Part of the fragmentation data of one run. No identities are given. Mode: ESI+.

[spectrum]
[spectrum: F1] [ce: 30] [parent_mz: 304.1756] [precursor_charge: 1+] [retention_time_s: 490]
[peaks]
54.9899,87
61.0613,97
96.0170,100
116.1134,97
253.9323,92

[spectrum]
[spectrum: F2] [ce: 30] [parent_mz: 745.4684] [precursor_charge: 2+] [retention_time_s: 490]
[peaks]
180.5710,15
184.0728,100
186.0787,25
187.8865,14
202.1074,40
216.1232,34
243.1776,15
243.2132,15
261.2244,17
284.1876,18
285.1816,23
294.2753,16
327.2889,46
346.6480,15
587.5072,30
605.5106,20
611.4894,15
745.4612,18

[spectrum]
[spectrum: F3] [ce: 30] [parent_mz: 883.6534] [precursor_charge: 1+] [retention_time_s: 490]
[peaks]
95.9854,7
184.0736,100
291.9135,8
301.0130,13
466.6553,7
766.5383,10
801.6396,7
830.5343,8

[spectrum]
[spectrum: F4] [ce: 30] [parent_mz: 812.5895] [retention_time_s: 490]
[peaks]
86.0965,2
89.9065,2
102.8622,2
184.0530,3
184.0730,100
387.1784,3
695.8313,3
754.5405,3

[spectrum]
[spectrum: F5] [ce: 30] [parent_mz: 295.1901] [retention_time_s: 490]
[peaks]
61.5770,80
74.1959,77
81.0847,76
93.6771,86
149.5958,72
156.5669,100

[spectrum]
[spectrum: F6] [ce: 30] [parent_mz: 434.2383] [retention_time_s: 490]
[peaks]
55.0409,69
63.0684,73
88.1122,100
99.0438,92
159.1329,75

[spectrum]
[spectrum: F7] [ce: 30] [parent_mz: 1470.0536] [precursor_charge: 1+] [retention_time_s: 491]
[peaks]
184.0732,100
1234.7755,4

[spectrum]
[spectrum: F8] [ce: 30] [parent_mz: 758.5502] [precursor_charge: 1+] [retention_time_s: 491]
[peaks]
86.0963,12
120.9661,10
164.0082,10
184.0731,100
185.0759,45
186.0781,39
521.1115,8
617.4585,9
697.7048,7

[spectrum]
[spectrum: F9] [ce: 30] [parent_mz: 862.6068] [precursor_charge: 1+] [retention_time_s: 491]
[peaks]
184.0732,100
804.5553,6

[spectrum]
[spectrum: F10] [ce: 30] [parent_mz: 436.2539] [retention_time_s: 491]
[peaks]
65.8831,36
75.9360,31
91.9653,36
113.8878,36
149.0237,100
185.1505,36
198.9253,34

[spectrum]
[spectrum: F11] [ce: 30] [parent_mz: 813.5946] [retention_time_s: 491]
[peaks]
86.0963,19
103.8569,3
140.0676,3
146.9817,64
184.0733,57
185.0766,8
328.2703,3
609.4880,10
631.4691,100
755.4576,24

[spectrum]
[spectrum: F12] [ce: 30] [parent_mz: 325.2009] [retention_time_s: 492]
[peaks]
52.9342,96
71.5244,90
72.2150,90
101.9605,83
121.1020,100

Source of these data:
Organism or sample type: Caenorhabditis elegans
Instrument: Thermo Orbitrap ID-X Tribrid
Study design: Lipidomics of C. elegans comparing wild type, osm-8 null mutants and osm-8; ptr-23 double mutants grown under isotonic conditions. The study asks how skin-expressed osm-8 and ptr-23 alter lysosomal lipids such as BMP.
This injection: genotype: wild type; method: positive mode lipidomics, C18; medium: NGM plates with OP50, 51 mM NaCl; time: day 1 adult; material: whole worms (day 1 adults)
Project: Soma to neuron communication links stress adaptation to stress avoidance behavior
